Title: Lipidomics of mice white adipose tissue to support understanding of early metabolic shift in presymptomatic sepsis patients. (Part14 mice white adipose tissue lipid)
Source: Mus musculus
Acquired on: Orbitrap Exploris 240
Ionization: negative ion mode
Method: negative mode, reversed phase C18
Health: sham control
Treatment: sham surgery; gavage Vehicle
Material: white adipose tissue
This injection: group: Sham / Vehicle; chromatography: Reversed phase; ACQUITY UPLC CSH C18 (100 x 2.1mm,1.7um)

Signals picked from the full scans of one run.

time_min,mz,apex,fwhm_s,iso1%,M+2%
0.83,391.964,4.8e5,5,-,-
0.83,682.055,4.0e5,4,48,36
0.83,459.912,3.3e5,4,-,-
0.83,407.933,3.3e5,5,-,-
0.83,445.041,2.9e5,3,-,-
0.83,469.021,2.3e5,4,-,-
0.84,530.087,9.4e5,3,32,-
0.84,477.964,9.1e5,8,45,57
0.84,487.993,8.1e5,7,-,-
0.84,540.115,5.8e5,3,-,-
0.84,494.109,2.0e5,4,-,-
0.84,489.992,1.8e5,5,-,-
0.85,325.997,8.6e5,3,-,-
0.85,336.025,7.1e5,3,-,-
0.85,327.993,4.7e5,3,-,-
0.85,346.054,3.4e5,4,-,-
0.85,338.022,2.8e5,3,-,-
0.85,414.995,2.3e5,2,-,-
0.85,461.037,1.9e5,8,-,-
0.88,311.169,9.7e5,5,23,-
0.88,606.057,7.6e5,4,53,33
0.88,642.033,7.6e5,3,60,56
0.88,568.129,5.3e5,3,-,-
0.88,623.109,3.7e5,3,-,-
0.88,497.034,3.1e5,3,-,-
0.88,401.050,2.6e5,7,-,-
0.88,536.299,2.4e5,4,-,-
0.88,421.226,2.2e5,4,-,-
0.88,491.979,1.7e5,3,-,-
0.89,441.937,1.1e6,3,23,11
0.89,451.966,8.8e5,4,26,-
0.89,445.976,8.5e5,5,31,-
0.89,470.978,7.0e5,3,27,25
0.89,497.954,6.9e5,3,29,52
0.89,313.079,6.8e5,4,19,13
0.89,456.005,6.8e5,4,32,-
0.89,299.026,6.0e5,5,-,-
0.89,507.983,5.8e5,3,29,23
0.89,460.950,4.3e5,3,36,43
0.89,525.988,4.3e5,3,26,-
0.89,473.054,4.1e5,3,32,-
0.89,651.122,3.1e5,3,-,-
0.89,474.992,2.9e5,7,31,-
0.89,756.073,2.9e5,3,48,-
0.89,515.960,2.8e5,4,-,-
0.89,716.052,2.6e5,3,51,81
0.89,396.001,2.3e5,3,26,-
0.89,464.962,2.3e5,4,-,-
0.89,472.054,2.0e5,3,-,-
0.89,445.060,1.9e5,3,-,-
0.89,403.048,1.6e5,3,-,-
0.89,433.043,1.6e5,3,-,-
0.90,740.042,3.3e5,2,53,-
0.90,479.029,2.0e5,4,-,-
0.90,353.200,1.6e5,3,-,-
0.90,380.220,1.6e5,2,-,-
0.91,666.060,6.4e5,3,55,37
0.91,489.014,4.0e5,3,-,-
0.91,497.910,2.0e5,3,-,-
0.91,499.907,1.9e5,3,-,-
0.91,535.019,1.6e5,5,-,-
0.92,443.985,1.3e6,3,31,-
0.92,423.927,8.6e5,3,26,90
0.92,209.013,8.6e5,3,-,-
0.92,427.922,2.0e5,3,-,-
0.92,431.961,1.6e5,3,-,-
0.94,562.315,8.4e5,4,32,-
0.95,473.073,2.6e5,4,31,-
0.95,491.998,1.9e5,4,39,51
0.96,325.184,8.2e5,6,21,-
0.96,293.179,2.8e5,3,-,-
0.98,224.027,3.0e5,5,-,-
0.99,406.236,4.1e5,4,-,-
0.99,501.099,3.4e5,5,29,-
1.00,562.012,4.2e5,5,46,31
1.00,551.984,3.2e5,6,49,-
1.00,533.059,2.4e5,5,51,25
1.00,233.155,1.7e5,4,-,-
1.01,507.975,3.3e5,3,39,-
1.01,519.006,1.9e5,4,32,-
1.01,434.072,1.7e5,3,-,-
1.02,489.049,3.1e5,4,37,24
1.02,359.084,2.7e5,4,32,-
1.02,518.003,1.9e5,3,-,-
1.02,493.923,1.6e5,3,-,-
1.04,757.074,2.3e5,3,-,-
1.04,565.011,2.1e5,5,-,-
1.04,475.052,1.7e5,5,-,-
1.05,533.998,1.3e6,3,33,20
1.05,527.964,3.2e5,3,-,-
1.05,477.050,2.2e5,3,-,-
1.05,573.033,1.8e5,3,-,-
1.05,656.318,1.8e5,3,-,-
1.06,833.075,1.0e6,3,-,-
1.06,834.068,8.8e5,3,-,-
1.06,425.053,7.0e5,4,36,52
1.06,517.935,6.8e5,3,32,-
1.06,538.315,6.6e5,8,29,-
1.06,754.094,2.9e5,3,-,-
1.06,629.207,1.8e5,3,-,-
